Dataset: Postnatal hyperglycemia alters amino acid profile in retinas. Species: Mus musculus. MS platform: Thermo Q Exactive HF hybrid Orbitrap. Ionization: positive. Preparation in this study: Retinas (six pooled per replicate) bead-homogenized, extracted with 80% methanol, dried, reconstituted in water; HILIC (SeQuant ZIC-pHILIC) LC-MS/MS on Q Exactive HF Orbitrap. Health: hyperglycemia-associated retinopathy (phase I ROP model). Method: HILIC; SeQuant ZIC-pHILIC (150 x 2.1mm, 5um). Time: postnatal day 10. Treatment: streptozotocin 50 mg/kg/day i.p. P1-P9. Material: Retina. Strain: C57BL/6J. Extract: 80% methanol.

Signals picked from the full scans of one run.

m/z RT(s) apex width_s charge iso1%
160.097 371 2.3e5 23 - -
158.117 371 1.6e5 19 - -
246.114 371 1.1e5 22 - -
124.039 371 7.3e4 22 - -
353.116 371 4.2e4 14 - -
876.119 371 3.3e4 6 - -
264.082 372 2.1e5 23 - -
114.092 372 2.0e5 5 - -
220.175 372 1.9e5 9 1 13
324.091 372 8.6e4 15 - -
136.148 372 5.7e4 6 - -
135.975 372 5.3e4 14 - -
286.064 372 3.7e4 13 - -
220.295 372 3.7e4 14 - -
176.070 372 3.7e4 16 - -
219.939 372 3.5e4 13 - -
202.228 372 3.5e4 45 - -
136.090 374 3.9e5 8 1 6
126.066 374 2.3e5 19 - -
215.139 374 1.6e5 55 - -
271.092 374 1.2e5 15 - -
258.074 374 8.7e4 23 - -
137.984 374 4.4e4 20 - -
234.918 374 4.0e4 22 - -
222.788 374 3.3e4 10 - -
178.053 375 2.5e5 20 - -
136.032 375 2.0e5 8 - -
310.176 375 6.0e4 20 - -
182.056 375 5.6e4 15 - -
305.923 375 5.2e4 19 - -
293.074 375 4.4e4 22 - -
146.117 375 3.4e4 16 - -
114.044 376 7.3e4 5 - -
182.060 376 6.0e4 20 - -
114.055 376 4.1e4 12 - -
276.126 377 1.4e5 24 - -
328.139 377 8.9e4 22 - -
74.061 379 1.3e5 14 - -
333.176 379 3.5e4 12 - -
218.198 380 4.7e4 7 - -
